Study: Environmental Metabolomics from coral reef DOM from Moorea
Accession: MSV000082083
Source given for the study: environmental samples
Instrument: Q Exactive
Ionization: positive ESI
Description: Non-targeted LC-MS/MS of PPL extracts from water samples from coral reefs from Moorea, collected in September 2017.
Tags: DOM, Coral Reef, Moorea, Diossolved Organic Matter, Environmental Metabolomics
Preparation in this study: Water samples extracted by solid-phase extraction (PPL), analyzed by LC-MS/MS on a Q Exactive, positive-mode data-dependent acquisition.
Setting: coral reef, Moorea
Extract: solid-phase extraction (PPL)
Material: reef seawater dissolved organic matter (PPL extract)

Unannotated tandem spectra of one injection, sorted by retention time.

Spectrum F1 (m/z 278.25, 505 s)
{81.070, 4}
{135.081, 4}
{149.096, 5}
{163.112, 5}
{231.996, 5}
{233.190, 100}
{243.139, 5}
{250.006, 4}
{261.150, 4}
{263.168, 4}
{278.249, 61}

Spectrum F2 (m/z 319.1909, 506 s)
{93.070, 22}
{95.086, 27}
{105.070, 19}
{119.086, 25}
{121.101, 22}
{145.102, 36}
{159.117, 20}
{163.112, 25}
{171.117, 26}
{259.169, 22}
{273.185, 19}
{283.170, 25}
{301.180, 61}
{319.191, 100}

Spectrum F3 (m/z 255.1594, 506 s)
{95.086, 5}
{109.101, 16}
{111.081, 3}
{125.096, 4}
{135.081, 4}
{137.096, 7}
{139.076, 12}
{149.133, 12}
{151.148, 11}
{167.143, 8}
{191.143, 4}
{193.159, 4}
{195.138, 100}
{255.160, 10}

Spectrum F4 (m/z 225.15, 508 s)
{83.086, 13}
{100.112, 100}
{143.118, 19}

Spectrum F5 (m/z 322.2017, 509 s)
{83.049, 6}
{105.070, 3}
{119.086, 8}
{161.096, 2}
{173.096, 4}
{187.112, 7}
{189.128, 4}
{227.144, 6}
{241.159, 6}
{259.170, 2}
{269.154, 6}
{287.164, 100}
{305.175, 21}
{322.203, 11}

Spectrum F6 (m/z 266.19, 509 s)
{100.112, 20}
{143.118, 3}
{225.197, 100}
{234.149, 6}
{266.192, 48}

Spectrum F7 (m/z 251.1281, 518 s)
{93.070, 15}
{95.086, 16}
{97.065, 15}
{107.086, 16}
{111.008, 26}
{121.101, 18}
{135.117, 25}
{139.039, 24}
{145.101, 15}
{181.122, 22}
{199.133, 21}
{223.133, 100}
{233.154, 18}
{251.127, 52}

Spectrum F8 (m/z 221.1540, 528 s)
{81.070, 10}
{85.065, 39}
{91.054, 10}
{93.070, 100}
{95.086, 16}
{105.070, 16}
{107.086, 16}
{119.086, 11}
{143.086, 13}
{159.117, 15}
{161.133, 17}
{185.133, 25}
{203.143, 28}
{221.154, 30}

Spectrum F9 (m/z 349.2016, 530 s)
{95.086, 20}
{107.086, 20}
{119.086, 21}
{121.101, 25}
{133.102, 19}
{145.101, 23}
{203.107, 17}
{257.154, 24}
{271.170, 17}
{285.186, 26}
{313.180, 22}
{317.175, 18}
{331.191, 40}
{349.201, 100}

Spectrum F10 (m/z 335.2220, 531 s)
{95.086, 54}
{107.086, 56}
{109.101, 55}
{133.102, 53}
{145.101, 52}
{159.117, 50}
{257.154, 100}
{275.165, 51}
{285.149, 59}
{289.180, 53}
{303.159, 62}
{317.175, 53}
{317.211, 54}
{335.220, 66}

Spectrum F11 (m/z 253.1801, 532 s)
{81.070, 16}
{85.065, 12}
{95.049, 82}
{95.086, 9}
{107.086, 10}
{109.101, 9}
{119.086, 9}
{121.101, 14}
{127.076, 100}
{133.101, 12}
{187.133, 13}
{193.123, 19}
{203.143, 8}
{221.154, 11}

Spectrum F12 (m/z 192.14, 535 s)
{91.054, 2}
{100.076, 6}
{111.999, 3}
{119.049, 100}
{121.005, 32}
{130.010, 41}
{135.021, 2}
{139.015, 4}
{144.022, 5}
{149.024, 4}
{150.027, 3}
{151.029, 12}
{153.026, 4}
{192.138, 76}

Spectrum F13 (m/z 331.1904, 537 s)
{107.086, 17}
{109.101, 34}
{111.081, 24}
{111.117, 29}
{157.101, 13}
{159.081, 27}
{171.117, 13}
{185.096, 18}
{195.117, 13}
{269.190, 18}
{285.188, 17}
{295.169, 15}
{313.180, 37}
{331.190, 100}

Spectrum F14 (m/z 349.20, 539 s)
{93.070, 27}
{95.086, 24}
{105.070, 24}
{107.086, 26}
{119.086, 33}
{121.101, 52}
{133.101, 32}
{145.102, 24}
{159.117, 25}
{163.112, 37}
{195.138, 26}
{317.175, 27}
{331.191, 37}
{349.200, 100}

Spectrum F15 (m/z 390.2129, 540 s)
{83.049, 9}
{85.029, 2}
{95.086, 3}
{101.060, 15}
{111.044, 53}
{123.080, 2}
{129.055, 19}
{141.091, 2}
{147.065, 4}
{169.086, 18}
{187.097, 100}
{227.128, 13}
{245.138, 8}
{373.186, 92}

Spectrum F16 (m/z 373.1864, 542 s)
{83.049, 13}
{85.029, 3}
{95.086, 4}
{101.060, 26}
{111.044, 67}
{123.080, 2}
{129.055, 27}
{141.091, 3}
{147.065, 6}
{169.086, 16}
{187.097, 100}
{227.128, 10}
{245.138, 5}
{373.188, 38}

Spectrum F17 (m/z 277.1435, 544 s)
{93.070, 9}
{139.075, 9}
{151.076, 10}
{165.091, 27}
{189.091, 25}
{189.128, 11}
{203.107, 20}
{213.128, 14}
{215.107, 22}
{217.123, 23}
{231.138, 100}
{241.123, 35}
{259.133, 75}
{277.143, 27}

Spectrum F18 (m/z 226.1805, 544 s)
{81.070, 32}
{83.086, 28}
{93.070, 14}
{95.086, 26}
{97.101, 20}
{107.086, 23}
{121.101, 21}
{163.148, 40}
{173.133, 11}
{180.175, 87}
{181.159, 13}
{198.185, 11}
{208.170, 11}
{226.180, 100}

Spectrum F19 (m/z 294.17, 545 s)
{139.075, 7}
{151.076, 5}
{165.091, 19}
{171.138, 8}
{189.091, 14}
{189.128, 7}
{203.107, 11}
{213.128, 9}
{215.107, 17}
{217.123, 16}
{231.138, 95}
{241.123, 34}
{259.133, 94}
{277.144, 100}

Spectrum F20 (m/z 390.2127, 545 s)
{83.049, 8}
{95.086, 2}
{101.060, 13}
{111.044, 47}
{123.081, 2}
{129.055, 17}
{147.065, 4}
{169.086, 15}
{187.097, 90}
{227.128, 12}
{245.138, 7}
{373.186, 100}

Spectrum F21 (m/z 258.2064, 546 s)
{81.070, 10}
{83.086, 7}
{93.070, 4}
{95.086, 8}
{97.101, 5}
{107.086, 8}
{121.101, 7}
{163.148, 22}
{173.133, 9}
{180.175, 24}
{181.159, 11}
{198.185, 5}
{208.170, 7}
{226.180, 100}

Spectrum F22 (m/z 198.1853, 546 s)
{81.070, 30}
{83.086, 61}
{93.070, 14}
{95.086, 25}
{97.065, 17}
{97.101, 43}
{100.076, 15}
{107.086, 27}
{111.080, 18}
{114.092, 15}
{121.101, 21}
{163.148, 75}
{181.159, 43}
{198.186, 100}

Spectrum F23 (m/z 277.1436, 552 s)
{93.070, 6}
{105.070, 17}
{107.086, 14}
{121.101, 8}
{131.086, 16}
{135.080, 6}
{149.024, 100}
{149.096, 10}
{217.123, 6}
{231.138, 6}
{245.117, 6}
{259.133, 8}
{259.170, 8}
{277.143, 11}

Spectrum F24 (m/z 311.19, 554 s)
{111.044, 5}
{153.055, 9}
{181.049, 5}
{181.122, 3}
{191.107, 5}
{209.117, 100}
{237.112, 81}
{255.123, 15}
{293.175, 8}

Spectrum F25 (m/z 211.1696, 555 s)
{81.070, 3}
{93.070, 6}
{95.086, 5}
{105.070, 5}
{107.086, 12}
{109.101, 3}
{119.086, 8}
{133.101, 7}
{135.117, 15}
{137.096, 3}
{155.107, 27}
{175.148, 10}
{193.159, 3}
{211.169, 100}

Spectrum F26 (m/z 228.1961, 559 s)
{81.070, 43}
{83.086, 35}
{93.070, 12}
{95.086, 100}
{97.101, 27}
{109.101, 65}
{111.080, 10}
{119.086, 19}
{133.101, 24}
{147.117, 13}
{151.148, 11}
{175.148, 68}
{193.159, 28}
{228.196, 11}

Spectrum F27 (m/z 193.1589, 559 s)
{81.070, 31}
{91.054, 15}
{93.070, 25}
{95.086, 48}
{105.070, 18}
{107.086, 19}
{109.101, 25}
{119.086, 35}
{133.101, 38}
{135.117, 13}
{147.117, 20}
{149.133, 20}
{175.148, 98}
{193.159, 100}

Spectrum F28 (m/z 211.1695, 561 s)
{81.070, 48}
{83.086, 35}
{93.070, 21}
{95.086, 100}
{97.065, 16}
{97.101, 23}
{105.070, 15}
{109.101, 54}
{119.086, 33}
{133.101, 36}
{147.117, 16}
{175.148, 64}
{193.159, 26}
{211.169, 22}

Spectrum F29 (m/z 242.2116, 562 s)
{81.070, 14}
{83.086, 10}
{93.070, 7}
{95.086, 26}
{97.101, 5}
{107.086, 5}
{109.101, 17}
{119.086, 6}
{133.101, 8}
{147.117, 5}
{175.148, 14}
{210.186, 26}
{225.185, 10}
{242.212, 100}

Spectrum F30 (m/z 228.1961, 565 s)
{81.070, 40}
{83.086, 37}
{93.070, 12}
{95.086, 100}
{97.101, 27}
{109.101, 64}
{111.081, 10}
{119.086, 18}
{133.101, 22}
{147.117, 13}
{151.148, 11}
{175.148, 74}
{193.159, 29}
{228.196, 12}
